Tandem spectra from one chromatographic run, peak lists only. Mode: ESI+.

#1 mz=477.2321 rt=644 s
185.1547: 61
215.0553: 44
245.0612: 52
275.0706: 47
305.0841: 57
327.1750: 399
328.1820: 60
357.1871: 66
387.1957: 175
388.2047: 68
417.2106: 284
418.2127: 100
419.2364: 68
447.2157: 218
448.2184: 51
474.3472: 61
475.3225: 999
477.2272: 624

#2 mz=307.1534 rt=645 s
80.9472: 32
95.0867: 31
97.0639: 33
123.0783: 30
139.1130: 51
145.0156: 31
163.0750: 34
207.0555: 31
215.0528: 52
245.0642: 48
249.1059: 46
305.1557: 999
305.2051: 36
307.1506: 157

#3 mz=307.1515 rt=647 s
103.0372: 35
123.0811: 43
135.1153: 39
153.0493: 38
245.0603: 62
249.1098: 45
305.1550: 999
307.1541: 241

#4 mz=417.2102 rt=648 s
99.0804: 34
123.0402: 35
123.0815: 28
185.0410: 39
185.1518: 171
215.0500: 128
245.0606: 42
297.1644: 89
327.1749: 999
328.1759: 130
329.1828: 52
357.1846: 252
387.1959: 427
388.2007: 62
389.1983: 32
415.2055: 41
415.2752: 31
417.2051: 819

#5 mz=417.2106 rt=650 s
119.0833: 31
155.1422: 41
185.1506: 133
215.0517: 84
245.0662: 34
297.1669: 95
327.1757: 999
328.1773: 118
329.1803: 28
357.1896: 159
358.1878: 48
387.1975: 456
388.1959: 95
389.2025: 29
398.1009: 28
415.2340: 38
415.2845: 38
417.2065: 863

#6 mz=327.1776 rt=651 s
74.0589: 167
121.0609: 107
123.0408: 104
123.0812: 126
128.9628: 102
183.0606: 153
186.2201: 294
211.0958: 104
215.8858: 161
218.8807: 99
233.8978: 201
255.1178: 129
261.8890: 152
279.9071: 98
325.2006: 154
327.1750: 999

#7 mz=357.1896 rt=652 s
69.0684: 72
83.0847: 54
113.0958: 36
125.1292: 56
155.1457: 37
163.1108: 36
185.1470: 51
268.2981: 46
297.1615: 92
327.1747: 999
328.1790: 115
355.1855: 71
355.2455: 67
355.2830: 73
355.3717: 67

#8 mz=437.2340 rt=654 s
123.0425: 44
124.0862: 35
132.9895: 23
181.0806: 28
191.0658: 22
205.0377: 22
209.0762: 36
233.1110: 22
237.1084: 47
309.1180: 23
435.2125: 197
435.2686: 39
437.2331: 999

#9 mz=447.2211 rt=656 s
99.0785: 45
181.0823: 69
185.0409: 49
185.1520: 192
186.1553: 61
215.0499: 129
245.0620: 92
275.0744: 67
327.1754: 806
328.1786: 173
357.1856: 225
358.1906: 44
387.1967: 484
388.1957: 47
417.2070: 681
418.2097: 128
445.3221: 106
447.2168: 999

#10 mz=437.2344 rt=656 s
123.0415: 56
137.0558: 22
209.0797: 48
227.0515: 24
235.1278: 36
249.1081: 35
251.1225: 23
267.1224: 28
304.1086: 22
321.1391: 23
323.1335: 26
349.1644: 34
375.1967: 28
377.2170: 25
435.2227: 151
435.2637: 57
437.2307: 999

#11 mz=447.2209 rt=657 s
125.1294: 82
185.1523: 155
186.1568: 73
215.0493: 106
245.0629: 109
275.0730: 72
297.1669: 120
327.1751: 924
328.1768: 242
329.1784: 73
357.1875: 242
387.1966: 455
388.2000: 69
417.2049: 630
418.2074: 158
445.2231: 73
445.3224: 78
447.2163: 999

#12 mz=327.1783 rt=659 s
74.0590: 90
99.0810: 77
115.9624: 76
137.0569: 89
155.1455: 82
181.0827: 72
228.8877: 70
237.1118: 69
261.8941: 84
284.3332: 91
325.1224: 74
325.1575: 156
325.1969: 82
327.1749: 999

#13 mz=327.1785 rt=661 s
83.0836: 192
115.9624: 304
116.9708: 152
123.0417: 125
145.0973: 123
174.8605: 110
186.2202: 261
197.0762: 168
215.8864: 116
230.8845: 116
233.8989: 184
256.8852: 125
284.3280: 172
325.1676: 199
325.1986: 142
327.1738: 999

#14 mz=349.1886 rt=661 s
123.0416: 236
124.0842: 339
209.0755: 251
237.1019: 352
277.1062: 225
291.1527: 554
293.1316: 608
331.1857: 282
347.1690: 999
347.2507: 269

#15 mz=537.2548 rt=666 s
123.0380: 284
193.0815: 374
215.0500: 426
221.1133: 221
245.0592: 470
251.1272: 278
282.2770: 536
299.3026: 392
305.0782: 214
327.1744: 538
328.1770: 335
417.2076: 645
447.2160: 236
448.2194: 216
477.2214: 354
478.2259: 241
507.2423: 999
535.3300: 291

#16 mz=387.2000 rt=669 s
69.0692: 34
83.0846: 90
123.1163: 52
125.1289: 41
185.1521: 146
215.0511: 88
221.1116: 34
297.1644: 142
324.3205: 52
325.2058: 60
325.3318: 31
327.1744: 999
328.1781: 265
357.1842: 252
358.1828: 33
385.2450: 43
385.2906: 58
387.1951: 747

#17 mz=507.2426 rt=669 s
123.0402: 56
185.1528: 90
215.0503: 87
237.1084: 107
245.0606: 139
263.1253: 60
275.0695: 104
327.1731: 266
328.1823: 99
357.1866: 79
387.1939: 91
417.2050: 213
447.2136: 368
448.2226: 82
477.2256: 369
478.2289: 109
505.3315: 133
507.2355: 999

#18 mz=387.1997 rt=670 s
69.0677: 66
83.0844: 40
113.0963: 42
125.1262: 34
155.1406: 74
185.1517: 115
215.0485: 78
297.1629: 68
325.2097: 39
327.1746: 999
328.1778: 135
329.1787: 51
331.1409: 35
357.1853: 234
385.1693: 49
385.2248: 36
385.2866: 66
387.1943: 763

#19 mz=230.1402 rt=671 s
107.0606: 130
119.9734: 109
148.0849: 999
149.0833: 55
150.0662: 53
230.1379: 573

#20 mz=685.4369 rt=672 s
137.0061: 5
153.0004: 8
171.0130: 9
407.2955: 13
408.3002: 6
683.4243: 6
683.6215: 8
685.4283: 999

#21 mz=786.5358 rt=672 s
122.0952: 183
124.0857: 999
125.0886: 79
439.2024: 41
495.2608: 274
496.2630: 83
551.3245: 396
552.3246: 154
553.3312: 21
607.3871: 447
608.3860: 209
609.3914: 35
663.4465: 399
664.4484: 219
665.4584: 31
783.5353: 30
783.6900: 26

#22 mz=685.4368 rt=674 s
171.0117: 6
407.2946: 5
685.4280: 999

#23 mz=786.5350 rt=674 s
122.0949: 199
124.0855: 999
125.0887: 81
439.2007: 44
495.2608: 255
496.2656: 82
551.3229: 366
552.3276: 144
553.3304: 32
607.3843: 365
608.3887: 154
609.3909: 40
663.4453: 316
664.4501: 147
665.4522: 40

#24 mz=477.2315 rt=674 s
185.1542: 27
215.0526: 28
245.0593: 50
275.0682: 26
297.1727: 21
327.1728: 153
328.1823: 42
357.1867: 31
387.1888: 34
417.2069: 124
447.2130: 107
448.2206: 40
474.3486: 38
475.2259: 20
475.3202: 999

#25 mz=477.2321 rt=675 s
185.1505: 20
245.0615: 25
327.1756: 130
328.1780: 20
387.1937: 65
417.2054: 86
447.2150: 90
474.3444: 32
475.3203: 999

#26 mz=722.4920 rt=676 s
495.2610: 85
496.2658: 27
551.3210: 115
552.3249: 38
607.3854: 93
608.3864: 37
663.4429: 65
664.4493: 31
685.4276: 999
686.4307: 244

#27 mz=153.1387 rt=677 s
96.0791: 103
98.0843: 35
111.0934: 29
125.1040: 100
138.1131: 31
153.1368: 999

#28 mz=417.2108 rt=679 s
69.0691: 27
125.1328: 33
143.1405: 39
155.1417: 55
185.1521: 175
207.0952: 31
215.0509: 100
245.0595: 49
297.1615: 63
327.1731: 999
328.1763: 200
329.1857: 27
357.1824: 163
387.1936: 429
388.2001: 95
389.2001: 27
415.1966: 38
415.2678: 54

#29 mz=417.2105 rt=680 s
83.0851: 43
103.0369: 35
155.1403: 57
185.0399: 38
185.1528: 153
215.0503: 116
245.0611: 85
297.1656: 165
327.1753: 981
328.1760: 112
357.1817: 170
358.1864: 66
387.1936: 531
388.1958: 110
398.1002: 49
415.2067: 35
415.2372: 41
417.2044: 999

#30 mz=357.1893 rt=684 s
69.0678: 66
99.0803: 55
153.1258: 47
155.1452: 73
185.1490: 152
297.1606: 85
327.1731: 999
328.1800: 127
355.1826: 142
355.2370: 68
355.2715: 74

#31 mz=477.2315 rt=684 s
123.0406: 35
155.1403: 55
185.1507: 49
215.0492: 129
245.0608: 121
275.0719: 76
305.0760: 43
327.1746: 434
328.1792: 76
357.1823: 48
375.2439: 45
387.1945: 219
388.2029: 35
417.2031: 335
418.2064: 96
447.2134: 306
448.2200: 83
475.3207: 999

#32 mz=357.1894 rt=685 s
185.1515: 106
205.0797: 37
209.0746: 40
297.1613: 70
327.1736: 999
328.1757: 147
355.1788: 48
355.2450: 44
355.2841: 64

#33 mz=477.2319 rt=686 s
69.0720: 42
103.0367: 48
179.0663: 36
185.1509: 47
215.0496: 52
245.0601: 88
249.1076: 36
275.0686: 64
327.1722: 424
328.1766: 88
357.1850: 128
358.1893: 48
387.1953: 176
417.2048: 419
447.2166: 300
448.2203: 97
474.3443: 53
475.3181: 999

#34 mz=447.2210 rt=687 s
69.0702: 47
83.0829: 49
185.1507: 194
215.0514: 116
245.0613: 80
275.0703: 65
327.1746: 705
328.1764: 212
357.1836: 198
358.1883: 59
387.1933: 510
388.1949: 82
391.2012: 45
417.2039: 443
418.2040: 94
445.3190: 99
445.4594: 40
447.2145: 999

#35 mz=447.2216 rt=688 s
83.0834: 62
123.0396: 57
155.1388: 55
181.0837: 56
185.0371: 56
185.1516: 248
215.0498: 145
245.0591: 107
297.1621: 64
327.1740: 999
328.1762: 315
357.1844: 306
387.1948: 559
388.1997: 58
389.1885: 58
417.2036: 525
418.2025: 122
445.3411: 90

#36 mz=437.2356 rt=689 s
123.0406: 51
137.0588: 41
191.0663: 48
193.0825: 36
207.0952: 39
209.0767: 44
228.2671: 40
242.2805: 47
251.1256: 43
263.1227: 38
307.1409: 34
311.1393: 36
379.1647: 39
393.1792: 35
434.2012: 34
435.2154: 226
435.3011: 39
437.2323: 999

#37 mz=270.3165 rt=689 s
100.0755: 166
148.0847: 166
158.1879: 136
184.2024: 168
186.2187: 999
230.1374: 168
237.1086: 145

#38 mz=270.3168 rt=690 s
102.1260: 211
158.1892: 156
186.2178: 999
187.2219: 232
230.1372: 323

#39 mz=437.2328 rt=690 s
115.9616: 37
163.0732: 33
165.0476: 31
177.0871: 34
179.0989: 26
193.0846: 52
197.0774: 27
221.1139: 44
223.0921: 34
237.1080: 31
251.0845: 37
252.1231: 28
375.1949: 32
377.1884: 34
435.2133: 158
435.2577: 56
435.3029: 41
437.2296: 999

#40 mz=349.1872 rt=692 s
165.0519: 308
179.0686: 348
233.0768: 344
235.0919: 348
235.1258: 500
291.1148: 531
291.1511: 539
292.1555: 368
293.1313: 799
347.1566: 999
347.2512: 807

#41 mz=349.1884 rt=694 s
123.0388: 198
179.0623: 234
181.0798: 297
195.0957: 206
223.0952: 153
237.1098: 221
291.1129: 221
293.1328: 752
333.2063: 148
347.1643: 999
347.2546: 256

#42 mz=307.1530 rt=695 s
137.0564: 46
163.0692: 61
179.0670: 61
193.0830: 56
245.0626: 50
247.0911: 58
249.1096: 73
305.0785: 79
305.1540: 999
305.2091: 76
307.1497: 175

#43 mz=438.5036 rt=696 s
137.0558: 50
146.9993: 26
164.0833: 30
195.0914: 25
209.0739: 52
211.0900: 40
228.2651: 25
237.1116: 25
251.0790: 36
251.1235: 23
277.1378: 30
377.1829: 34
438.4972: 999

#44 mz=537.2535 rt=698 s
123.0400: 278
137.0562: 197
193.0806: 253
223.0944: 210
245.0573: 347
275.0693: 353
282.2753: 999
299.2972: 266
305.0775: 237
327.1728: 478
357.1847: 217
387.1927: 301
417.1993: 412
447.2149: 568
477.2265: 430
507.2331: 598
508.2342: 200
535.2716: 235

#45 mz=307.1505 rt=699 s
103.0368: 59
123.0404: 60
185.0379: 70
215.0466: 61
245.0581: 105
249.1058: 107
251.0816: 51
251.1226: 170
275.0771: 63
305.0818: 104
305.1538: 999
305.1989: 77
307.1480: 236

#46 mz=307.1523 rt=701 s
103.0374: 59
167.9915: 42
169.0469: 57
179.0653: 67
215.0468: 93
249.1042: 78
250.1103: 45
251.1209: 48
275.0696: 65
305.1532: 999

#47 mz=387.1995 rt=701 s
69.0689: 59
83.0852: 48
91.0523: 22
125.1297: 28
155.1419: 24
185.1496: 85
255.1140: 26
296.3249: 39
297.1640: 65
324.3257: 26
325.2102: 55
327.1729: 999
328.1768: 154
329.1777: 42
331.1440: 23
357.1835: 156
358.1846: 56
385.2293: 33

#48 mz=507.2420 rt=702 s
185.1498: 226
215.0476: 134
245.0596: 296
275.0678: 222
305.0794: 123
327.1715: 999
328.1837: 140
357.1865: 183
387.1934: 485
417.2026: 667
447.2119: 634
448.2166: 206
449.2151: 181
477.2234: 651
478.2308: 123
505.2610: 122
505.3324: 332
505.3810: 140

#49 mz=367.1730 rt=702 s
103.0386: 161
179.0680: 196
179.0966: 159
181.0794: 277
193.0828: 153
197.0743: 162
237.1057: 323
249.1073: 174
253.1360: 174
277.1395: 206
295.1411: 148
307.1475: 278
309.1258: 150
324.3225: 999
325.3221: 203
365.1491: 386
365.1888: 590
367.1725: 245

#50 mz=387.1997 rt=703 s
69.0713: 52
83.0840: 39
123.1144: 76
125.1313: 42
143.1387: 30
183.0589: 28
185.1519: 90
197.0718: 27
215.0488: 49
255.1149: 28
297.1629: 84
324.3215: 47
327.1726: 999
328.1760: 200
329.1823: 48
357.1838: 241
385.2312: 53
385.2819: 47

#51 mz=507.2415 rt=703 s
123.0393: 201
132.9842: 129
185.1510: 204
215.0504: 181
237.1062: 110
245.0594: 270
275.0695: 282
305.0826: 133
327.1739: 999
357.1813: 185
387.1912: 593
417.2028: 601
418.2036: 129
447.2124: 799
477.2188: 632
478.2282: 224
505.2570: 146
505.3333: 173

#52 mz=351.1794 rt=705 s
123.0401: 79
179.1000: 58
195.0953: 48
209.0833: 45
221.1151: 44
223.0981: 53
233.1122: 56
235.0933: 42
235.1304: 77
237.1021: 44
268.0560: 43
279.1637: 46
291.1200: 43
291.1525: 112
293.1320: 121
295.1429: 65
349.1782: 999
351.1784: 345

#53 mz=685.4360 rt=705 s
137.0068: 314
138.0070: 129
152.9974: 237
155.0153: 189
171.0103: 424
173.0100: 209
181.0796: 142
237.1085: 145
389.2861: 202
391.3045: 178
407.2937: 999
408.2958: 413
409.3168: 160
667.5728: 103
683.3121: 109
683.3578: 105
683.4125: 213
683.6198: 397

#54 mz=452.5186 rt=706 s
121.0612: 23
123.0401: 22
184.1328: 24
209.0742: 54
221.1084: 20
256.2962: 35
267.1172: 20
337.1569: 28
341.0775: 19
450.2001: 32
450.2393: 29
450.4965: 45
452.5121: 999

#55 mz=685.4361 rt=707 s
124.0846: 92
137.0065: 178
153.0002: 414
155.0166: 311
157.0102: 111
171.0117: 383
173.0077: 184
181.0774: 118
221.1058: 95
389.2797: 202
407.2932: 999
408.2927: 220
682.3706: 97
682.5894: 99
683.3303: 147
683.4175: 154
683.4833: 117
683.6199: 252

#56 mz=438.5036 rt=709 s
137.0542: 430
181.0849: 408
193.0805: 999
197.0713: 363
203.0628: 358
235.1294: 345
237.1054: 542
247.0883: 363
265.1300: 506
267.1189: 399
277.1368: 439
307.1504: 497
325.1581: 425
351.1774: 538
436.2162: 448

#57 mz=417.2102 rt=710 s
69.0690: 46
83.0851: 37
123.1139: 37
125.1289: 36
185.1511: 192
215.0479: 72
245.0606: 79
297.1638: 66
327.1716: 999
328.1761: 188
329.1790: 43
357.1810: 150
358.1855: 51
387.1922: 437
388.1979: 104
414.3266: 36
415.2835: 55
415.3139: 43

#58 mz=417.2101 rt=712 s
83.0851: 34
103.0350: 27
125.1279: 38
185.0361: 57
185.1506: 111
215.0478: 86
245.0594: 33
297.1647: 63
327.1722: 999
328.1754: 213
329.1574: 30
357.1837: 281
358.1824: 51
361.2267: 45
387.1906: 389
388.1980: 87
389.1930: 29
415.2445: 31

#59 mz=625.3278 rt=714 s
123.0404: 23
197.0823: 20
289.9445: 24
331.9526: 25
333.9409: 23
393.9680: 21
433.2156: 21
455.9804: 25
475.9833: 30
477.9817: 43
539.9965: 121
558.0074: 41
569.2633: 47
597.3264: 31
622.0178: 999
623.0203: 249
623.3428: 103
625.3203: 310

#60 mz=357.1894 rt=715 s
83.0859: 131
123.0400: 41
143.1447: 38
185.1504: 156
297.1616: 95
315.1895: 60
327.1733: 999
328.1766: 125
355.1655: 61
355.2775: 71
357.1844: 471

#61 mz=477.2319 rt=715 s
185.1509: 81
215.0459: 57
237.1063: 42
245.0576: 85
275.0670: 46
327.1728: 356
328.1736: 131
329.1694: 38
357.1875: 101
387.1939: 180
388.1947: 64
417.2014: 267
418.2105: 68
438.4941: 73
447.2138: 349
448.2187: 82
475.2452: 40
475.3160: 999

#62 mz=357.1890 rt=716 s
81.0709: 34
83.0838: 56
125.1297: 42
185.1526: 58
211.0898: 33
223.0905: 37
268.2941: 36
287.1535: 39
297.1604: 65
299.1678: 33
327.1724: 999
328.1769: 278
329.1712: 33
355.1836: 79
355.2765: 45
357.1874: 367

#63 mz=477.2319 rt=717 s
103.0364: 23
185.1499: 34
215.0475: 43
245.0595: 53
256.2607: 33
275.0671: 29
284.2886: 25
327.1732: 180
328.1766: 56
357.1814: 69
387.1919: 72
417.2005: 154
418.2043: 46
438.4903: 22
447.2105: 132
448.2155: 33
474.3399: 36
475.3186: 999

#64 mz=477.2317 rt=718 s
215.0504: 22
327.1707: 73
387.1934: 38
417.2045: 43
447.2133: 60
475.3184: 999

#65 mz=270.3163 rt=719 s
85.0997: 96
102.1272: 125
158.1881: 111
184.2015: 85
186.2190: 999
187.2233: 230
226.2519: 89
230.1371: 100
254.2415: 82
268.2613: 94

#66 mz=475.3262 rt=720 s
125.1295: 71
150.0105: 58
197.0762: 58
215.0488: 193
275.0657: 112
321.1251: 58
327.1714: 722
328.1799: 72
357.1831: 163
387.1896: 267
388.1969: 61
417.2037: 346
418.2074: 86
447.2142: 481
448.2182: 115
472.2509: 119
473.1919: 117
473.3388: 999

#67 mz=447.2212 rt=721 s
83.0835: 109
155.1416: 84
185.1525: 134
245.0598: 163
275.0670: 108
297.1649: 128
327.1726: 999
328.1759: 229
357.1781: 226
365.1006: 101
387.1937: 442
388.1963: 79
417.2037: 547
418.2039: 274
445.2392: 95
445.2733: 131
445.3047: 160
445.3576: 141

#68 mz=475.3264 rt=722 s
185.1504: 83
215.0501: 199
245.0598: 144
297.1634: 96
315.1803: 79
327.1760: 716
357.1834: 253
387.1904: 276
393.2095: 87
417.2057: 574
418.2104: 116
431.8294: 88
447.2122: 609
448.2176: 112
472.2502: 97
473.1918: 88
473.2582: 110
473.3395: 999

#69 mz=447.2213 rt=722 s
83.0825: 57
185.1494: 177
215.0492: 159
245.0590: 137
275.0729: 68
327.1730: 776
328.1757: 229
357.1801: 288
387.1963: 348
388.1954: 57
417.2023: 498
418.2040: 102
444.3021: 56
445.2009: 92
445.2807: 134
445.3113: 226
445.3521: 117
447.2152: 999

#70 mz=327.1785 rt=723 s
138.0642: 96
185.1498: 86
186.2192: 285
187.2217: 129
297.1603: 86
310.3080: 100
325.3290: 112
327.1740: 999

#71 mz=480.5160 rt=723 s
123.0410: 200
158.9593: 137
191.0673: 219
209.0743: 115
245.0561: 139
256.2602: 999
284.2897: 724
285.3013: 110
305.1310: 130
327.1749: 116
396.0825: 134
438.4959: 514
439.5003: 193
447.2152: 124
477.2282: 151
477.3272: 401
478.2300: 469
478.5218: 173

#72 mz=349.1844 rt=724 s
80.9475: 251
163.0707: 384
179.0317: 146
188.0495: 145
234.1077: 186
235.0897: 192
291.1484: 169
293.1324: 409
347.1654: 999
347.2544: 219

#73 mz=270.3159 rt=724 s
100.0770: 20
102.1265: 66
124.0854: 23
148.0840: 41
158.1883: 56
184.2056: 31
186.2193: 241
187.2253: 26
188.2289: 19
189.1134: 25
227.2565: 20
230.1393: 30
270.3121: 999

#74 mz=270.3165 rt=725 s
97.1034: 60
102.1287: 79
114.1283: 52
121.1037: 66
124.0865: 97
148.0842: 96
172.0829: 54
184.2048: 62
186.2191: 999
187.2193: 70
189.1097: 71
211.0916: 55
226.2464: 54
230.1375: 72

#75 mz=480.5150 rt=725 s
80.9465: 223
90.9747: 378
158.9628: 199
195.0937: 182
215.0505: 185
216.9221: 248
247.0852: 153
256.2617: 628
284.2916: 999
327.1729: 375
328.1763: 165
417.2000: 155
438.4962: 545
447.2152: 221
448.2159: 259
478.2290: 558
478.2969: 227
478.5327: 325

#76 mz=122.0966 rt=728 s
62.9294: 7
77.0377: 47
78.0405: 9
79.0534: 126
80.0552: 12
81.0680: 30
83.0595: 9
92.0494: 8
93.0671: 5
94.0626: 15
95.0480: 31
105.0426: 32
106.0639: 235
107.0709: 197
108.0774: 11
120.0792: 78
122.0947: 999

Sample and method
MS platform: maXis
Preparation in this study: Samples extracted in 1:1 methanol/water with sulfamethazine, homogenized, dried and resuspended with sulfadimethoxine; C18 reversed-phase UHPLC-MS/MS on a Q-Exactive.
Run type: pooled QC
Keywords: mouse, enteric nervous system
